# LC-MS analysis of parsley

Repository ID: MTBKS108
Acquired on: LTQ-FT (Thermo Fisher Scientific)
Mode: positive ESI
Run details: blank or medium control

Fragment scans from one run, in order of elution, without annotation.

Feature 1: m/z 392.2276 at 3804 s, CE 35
375.283:14%
374.260:36%
369.053:6%
356.946:8%
307.044:4%
305.115:4%
280.180:32%
179.108:5%
171.085:5%
168.057:11%
166.953:15%
149.913:55%
149.006:100%
122.972:8%

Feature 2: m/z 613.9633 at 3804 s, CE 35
601.551:100%
595.934:26%
595.049:23%
585.476:92%
568.207:17%
565.067:14%
555.432:14%
553.865:25%
539.515:36%
523.868:23%
514.732:40%
479.385:27%
478.742:51%
455.536:39%
444.226:18%
437.742:49%
421.343:31%
411.258:31%
405.418:33%
392.964:15%
369.199:60%
367.253:17%
355.272:39%
353.270:31%
351.427:16%
320.718:27%
311.062:55%
309.273:14%
295.244:89%
281.130:45%
267.040:24%
227.174:13%
222.130:38%
207.769:36%

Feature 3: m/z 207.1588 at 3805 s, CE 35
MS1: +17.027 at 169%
189.087:12%
150.964:100%
145.006:33%
133.095:57%
89.034:18%

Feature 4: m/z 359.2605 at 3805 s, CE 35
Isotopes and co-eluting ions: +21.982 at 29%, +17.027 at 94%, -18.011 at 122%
342.050:4%
341.305:100%
323.266:20%
313.228:12%
265.271:4%
251.278:8%
126.848:4%

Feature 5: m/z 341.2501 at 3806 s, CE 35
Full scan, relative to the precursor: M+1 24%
323.335:100%

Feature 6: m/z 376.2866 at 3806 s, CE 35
359.172:51%
358.298:100%
356.012:6%
348.328:4%
345.101:5%
341.199:24%
334.820:16%
331.271:11%
330.111:10%
327.331:6%
317.933:5%
309.247:9%
302.199:4%
292.684:4%
289.293:6%
267.095:7%
251.089:14%
241.120:12%
238.864:6%
237.291:10%
212.866:10%
181.123:5%
158.985:9%
157.048:6%
155.198:4%
137.132:5%
121.089:6%

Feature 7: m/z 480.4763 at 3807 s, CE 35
471.776:14%
463.404:20%
462.464:100%
445.297:15%
444.672:22%
437.881:12%
435.255:27%
434.280:33%
431.055:12%
427.180:76%
423.464:41%
422.356:61%
421.242:13%
419.327:14%
408.940:9%
406.299:27%
381.097:16%
379.430:26%
372.410:14%
349.198:17%
338.119:10%
318.243:21%
316.953:21%
312.155:9%
297.276:16%
275.173:10%
269.192:10%
260.852:9%
245.221:19%
235.216:9%
227.170:13%
223.021:17%
216.138:8%
211.236:10%
167.187:15%
137.011:7%

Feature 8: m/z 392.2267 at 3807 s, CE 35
375.114:15%
374.204:43%
350.990:5%
334.223:4%
328.943:6%
315.282:9%
306.855:6%
279.925:24%
279.063:18%
278.188:4%
274.243:4%
268.007:6%
261.928:11%
260.956:19%
251.277:5%
195.036:4%
182.922:5%
168.070:11%
166.843:20%
159.105:4%
153.127:4%
150.027:65%
148.944:100%
134.842:4%
121.083:4%
113.104:5%

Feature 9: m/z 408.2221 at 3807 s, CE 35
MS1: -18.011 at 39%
391.369:6%
390.342:100%
389.286:13%
380.749:6%
373.178:9%
372.455:10%
366.917:9%
365.275:5%
349.095:7%
330.124:6%
320.216:13%
306.125:6%
280.294:4%
227.098:7%
218.007:6%
183.023:6%
180.030:6%
166.214:8%

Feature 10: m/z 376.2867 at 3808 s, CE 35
367.667:16%
362.355:4%
359.705:4%
359.002:100%
358.007:79%
340.934:55%
334.374:26%
331.066:21%
327.380:8%
324.944:6%
319.199:5%
313.038:32%
306.005:5%
302.360:5%
300.939:6%
299.069:15%
293.975:5%
289.764:9%
288.911:10%
281.161:10%
272.025:10%
271.024:8%
255.109:8%
253.061:11%
246.955:5%
219.203:4%
169.160:20%
145.129:5%
141.097:14%
125.023:15%

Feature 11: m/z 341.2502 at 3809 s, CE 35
323.323:100%
247.268:5%

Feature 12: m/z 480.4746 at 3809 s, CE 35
468.809:10%
463.310:82%
462.291:100%
445.053:15%
444.439:34%
438.976:17%
434.887:14%
434.127:27%
428.466:28%
427.226:9%
422.434:26%
411.361:13%
407.147:17%
404.973:9%
404.134:15%
403.244:13%
399.259:12%
393.199:13%
392.429:15%
380.164:22%
377.180:15%
366.225:28%
351.362:22%
349.932:9%
349.171:9%
343.125:19%
339.262:13%
323.348:8%
293.206:19%
291.061:14%
275.185:13%
273.138:12%
236.913:26%
193.002:8%
183.133:15%
151.076:12%

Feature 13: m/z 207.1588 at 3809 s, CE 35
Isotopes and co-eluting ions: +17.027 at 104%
190.971:5%
189.107:9%
165.097:5%
151.021:100%
144.969:35%
133.071:51%
88.947:23%

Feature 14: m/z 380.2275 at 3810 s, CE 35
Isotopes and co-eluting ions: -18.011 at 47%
370.935:8%
363.115:7%
362.269:100%
352.032:6%
338.845:6%
335.806:9%
321.100:6%
298.332:7%
295.172:12%
239.193:9%
222.101:6%
211.187:4%
172.079:5%
124.989:5%

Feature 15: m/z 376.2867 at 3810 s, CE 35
362.349:5%
358.780:100%
358.039:54%
349.148:6%
347.279:6%
340.760:64%
334.820:7%
333.156:7%
330.345:7%
327.175:19%
325.162:9%
323.092:10%
317.324:14%
316.029:7%
312.922:10%
302.180:7%
293.093:8%
287.088:4%
281.058:6%
271.048:6%
268.909:5%
261.813:7%
225.061:7%
222.790:6%
211.186:23%
200.108:5%
192.881:4%
192.085:6%
188.097:5%
186.042:4%
183.117:11%
151.943:7%
136.843:4%
111.016:12%

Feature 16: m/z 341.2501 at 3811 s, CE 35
323.225:100%

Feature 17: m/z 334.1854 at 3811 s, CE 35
317.033:92%
316.101:100%
305.998:9%
298.925:71%
293.090:26%
288.844:11%
287.761:10%
284.961:28%
281.169:11%
275.249:7%
274.133:11%
271.176:22%
267.187:11%
258.964:8%
229.142:9%
206.944:21%
194.895:7%
186.877:12%
179.061:18%
171.100:48%
169.104:14%
167.048:11%
158.857:8%
154.992:12%
149.070:18%
141.024:7%
139.068:30%
128.884:8%
123.079:31%
115.012:45%
113.028:32%
111.127:23%
109.002:44%
100.945:23%
99.015:12%
97.010:11%

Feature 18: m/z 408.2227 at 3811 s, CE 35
398.777:4%
391.268:12%
390.323:100%
389.251:12%
372.760:8%
350.235:5%
310.308:6%
168.892:4%

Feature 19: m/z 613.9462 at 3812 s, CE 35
596.381:100%
595.603:8%
581.412:9%
567.613:7%
555.387:9%
553.407:5%
540.295:17%
539.495:6%
537.496:22%
536.560:7%
528.323:10%
525.209:20%
513.350:17%
493.267:6%
484.377:13%
482.168:24%
440.386:10%
426.411:28%
407.287:13%
402.816:9%
397.188:11%
392.138:6%
383.211:18%
381.167:20%
367.250:33%
355.290:6%
339.271:22%
337.320:7%
297.087:16%
295.027:26%
253.168:6%
237.110:11%
221.083:6%
180.980:12%

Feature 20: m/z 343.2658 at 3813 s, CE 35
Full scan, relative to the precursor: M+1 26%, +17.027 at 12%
325.361:100%
324.759:14%
307.220:7%

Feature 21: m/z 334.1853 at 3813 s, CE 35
318.672:7%
317.036:79%
316.202:100%
303.015:11%
299.204:59%
298.316:18%
292.097:7%
288.221:15%
284.873:7%
275.708:12%
271.273:13%
266.995:18%
260.317:7%
249.014:10%
241.015:11%
232.953:9%
226.913:19%
186.956:14%
177.194:17%
171.011:26%
168.973:37%
156.840:8%
149.044:18%
141.077:10%
137.057:10%
135.023:8%
131.042:10%
123.113:10%
114.985:23%
112.881:45%
111.000:13%
109.100:23%
106.847:8%
100.911:28%
99.107:9%
96.960:20%

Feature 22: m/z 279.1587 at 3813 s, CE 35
262.987:7%
262.285:4%
261.192:44%
253.144:9%
235.122:33%
221.179:19%
219.025:8%
204.979:100%
192.978:20%
191.171:5%
167.035:5%
149.094:28%

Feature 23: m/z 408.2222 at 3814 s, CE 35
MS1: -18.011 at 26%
391.056:16%
390.371:100%
373.347:4%
367.174:6%
365.383:4%
362.280:9%
356.809:5%
355.246:5%
352.431:7%
350.385:5%
316.972:4%
294.211:4%
266.228:4%
265.140:5%
195.046:5%
182.154:5%
168.852:8%
165.147:7%
139.039:5%
123.061:6%

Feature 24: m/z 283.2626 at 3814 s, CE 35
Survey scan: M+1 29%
265.124:100%
247.251:14%
241.269:5%
225.151:5%
151.186:4%
149.083:7%
135.051:9%
122.879:6%
120.960:6%
108.964:11%
97.082:5%
94.996:11%

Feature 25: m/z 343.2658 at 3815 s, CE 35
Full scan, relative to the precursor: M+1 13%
325.227:100%

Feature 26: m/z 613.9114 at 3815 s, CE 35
596.725:9%
596.056:87%
595.049:26%
571.751:10%
567.997:8%
560.075:13%
554.780:48%
553.515:16%
541.089:12%
539.652:100%
523.309:19%
494.232:10%
493.364:13%
481.738:19%
467.361:62%
465.788:8%
441.327:35%
431.988:9%
427.346:17%
424.823:14%
424.169:9%
423.291:40%
411.264:16%
383.987:8%
375.431:11%
367.192:9%
357.164:17%
353.382:8%
351.351:18%
295.021:17%
269.272:9%
268.121:13%
255.095:8%
251.267:9%
203.124:8%
196.888:10%

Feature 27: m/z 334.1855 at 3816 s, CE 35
325.868:19%
317.659:9%
316.996:86%
316.183:100%
299.102:20%
297.267:8%
288.308:16%
287.214:14%
285.038:12%
274.076:12%
270.974:15%
256.962:9%
253.166:9%
245.013:10%
242.891:8%
227.042:8%
198.915:9%
196.156:11%
195.106:12%
187.031:31%
170.935:46%
169.081:86%
167.022:23%
155.045:8%
149.136:28%
144.942:8%
139.013:12%
135.126:9%
125.165:7%
123.040:18%
115.051:23%
112.952:40%
110.962:22%
108.929:42%
100.936:38%
96.977:41%

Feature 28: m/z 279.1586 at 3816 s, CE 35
263.071:22%
261.209:23%
252.910:11%
243.278:11%
237.022:5%
235.006:38%
233.205:4%
221.057:32%
207.061:5%
204.981:100%
203.142:6%
201.015:5%
192.973:24%
191.147:11%
173.136:5%
149.031:24%

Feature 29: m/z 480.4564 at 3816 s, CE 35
471.953:20%
463.768:10%
463.139:62%
462.317:100%
445.198:20%
440.033:10%
439.128:5%
435.075:15%
434.384:5%
423.503:21%
422.508:5%
420.389:6%
406.306:8%
401.024:5%
400.378:6%
393.273:19%
392.369:31%
388.305:6%
381.357:5%
379.402:5%
366.190:6%
365.380:5%
353.349:5%
350.320:10%
336.353:4%
328.910:11%
307.201:17%
292.913:6%
277.945:15%
266.030:8%
241.068:5%
235.164:14%
221.995:6%
201.199:11%
169.042:5%
150.820:4%

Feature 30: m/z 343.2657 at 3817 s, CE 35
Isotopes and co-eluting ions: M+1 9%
325.209:100%
307.274:5%

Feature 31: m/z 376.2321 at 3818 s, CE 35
372.091:6%
359.097:15%
358.257:100%
348.875:15%
344.937:8%
340.844:15%
332.314:5%
330.128:13%
327.154:25%
325.281:5%
313.085:6%
312.057:5%
302.142:7%
281.189:7%
277.015:7%
269.212:6%
261.244:12%
244.261:6%
222.949:6%
183.041:12%
180.973:9%
168.984:5%
165.158:6%
152.974:6%
108.885:8%

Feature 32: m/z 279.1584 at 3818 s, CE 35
263.021:17%
261.104:40%
252.915:7%
243.146:8%
235.138:27%
233.064:7%
221.111:35%
218.945:5%
217.221:7%
207.020:13%
204.920:100%
203.068:5%
201.058:4%
195.025:5%
193.063:33%
149.029:31%
137.083:4%
121.053:4%
95.077:5%

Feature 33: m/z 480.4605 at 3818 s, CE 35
463.154:82%
462.324:65%
450.286:33%
448.817:50%
445.347:43%
444.729:83%
438.956:64%
435.350:31%
434.265:16%
422.671:100%
420.234:19%
417.343:29%
413.151:36%
405.925:23%
393.381:32%
392.775:14%
387.019:21%
380.368:14%
378.876:42%
375.224:34%
359.186:17%
346.034:19%
325.773:24%
321.312:10%
312.281:16%
282.145:18%
274.003:29%
267.143:27%
253.111:12%
249.276:11%
203.019:11%
187.100:9%
181.080:23%
169.024:19%
153.070:26%
140.888:10%

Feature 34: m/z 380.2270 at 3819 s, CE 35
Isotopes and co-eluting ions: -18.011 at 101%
363.130:51%
362.443:100%
361.747:44%
357.227:13%
355.927:11%
350.341:5%
345.064:23%
343.851:13%
338.950:45%
334.236:8%
324.293:9%
321.733:28%
320.296:38%
314.970:9%
303.185:10%
297.257:6%
295.731:9%
292.128:25%
286.211:6%
279.170:33%
266.880:16%
261.211:7%
249.216:19%
248.305:7%
244.240:18%
234.066:11%
225.252:6%
222.112:12%
196.073:10%
164.039:18%
153.153:4%
140.118:6%
137.084:6%

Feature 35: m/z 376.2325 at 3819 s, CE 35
360.269:8%
359.166:100%
358.135:63%
356.864:7%
348.186:8%
346.025:5%
341.000:53%
331.737:4%
330.027:10%
326.936:13%
313.230:9%
291.170:8%
283.255:7%
274.994:4%
269.206:21%
245.189:6%
240.758:8%
233.170:5%
225.056:5%
210.985:13%
209.138:14%
187.116:12%
156.922:11%
138.877:13%
118.091:5%
110.860:17%

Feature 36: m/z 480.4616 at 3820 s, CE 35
463.376:83%
462.232:100%
459.898:9%
456.213:10%
452.210:24%
450.235:11%
444.894:76%
435.188:72%
434.025:17%
433.278:9%
428.851:12%
426.789:28%
419.816:71%
417.218:30%
398.033:8%
394.285:12%
393.347:15%
379.257:23%
366.185:11%
361.329:14%
357.258:56%
350.310:26%
339.718:29%
324.148:9%
305.194:18%
291.341:18%
261.836:16%
260.967:12%
245.105:12%
226.105:12%
214.876:19%
199.173:14%
170.130:11%
168.959:16%
167.075:17%
146.064:21%

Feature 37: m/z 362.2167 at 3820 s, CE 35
345.094:19%
344.245:100%
331.239:7%
327.232:14%
318.318:4%
305.262:20%
302.164:18%
284.786:6%
258.297:16%
241.276:32%
210.034:5%
193.992:12%
189.918:12%
168.892:23%
166.982:10%
155.141:9%
149.064:5%
137.116:7%
109.044:7%
107.997:6%

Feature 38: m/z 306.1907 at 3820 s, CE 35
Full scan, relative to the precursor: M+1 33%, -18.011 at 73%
297.202:5%
288.976:89%
288.230:100%
282.793:10%
276.135:10%
274.801:10%
271.034:30%
264.892:38%
263.019:4%
262.054:10%
261.154:14%
260.150:15%
257.022:15%
250.049:7%
248.265:4%
246.043:8%
243.243:12%
239.114:5%
228.031:6%
226.279:4%
222.216:12%
202.065:7%
170.988:5%
164.067:16%
153.971:5%
152.965:11%
152.179:6%
140.960:6%
139.174:7%
129.035:6%
122.851:8%
122.038:6%
117.061:7%
113.044:18%
97.005:7%
93.001:6%

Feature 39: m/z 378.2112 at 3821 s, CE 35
369.670:14%
361.148:35%
360.327:100%
357.242:7%
350.159:8%
334.191:8%
332.274:7%
329.241:9%
324.286:10%
322.189:13%
318.091:5%
316.348:4%
303.310:5%
292.985:19%
290.936:6%
288.966:48%
275.317:10%
265.106:8%
260.101:7%
250.984:7%
248.906:9%
245.931:5%
223.063:5%
217.051:20%
212.031:5%
208.229:8%
197.229:6%
194.064:8%
168.217:8%
137.103:8%
135.145:7%
123.164:10%
112.999:8%
110.991:7%

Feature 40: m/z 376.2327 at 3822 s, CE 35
359.067:62%
358.098:100%
354.866:13%
345.009:21%
340.871:28%
335.033:18%
334.178:5%
331.749:8%
324.368:5%
322.821:6%
319.115:5%
293.103:17%
275.256:13%
270.280:24%
269.053:23%
264.206:7%
260.147:8%
244.948:8%
240.879:7%
224.873:11%
218.980:4%
213.034:10%
209.093:4%
207.983:7%
187.066:7%
163.920:8%
156.988:21%
147.875:6%
139.150:4%
127.014:11%
125.057:10%
123.094:11%
119.018:9%
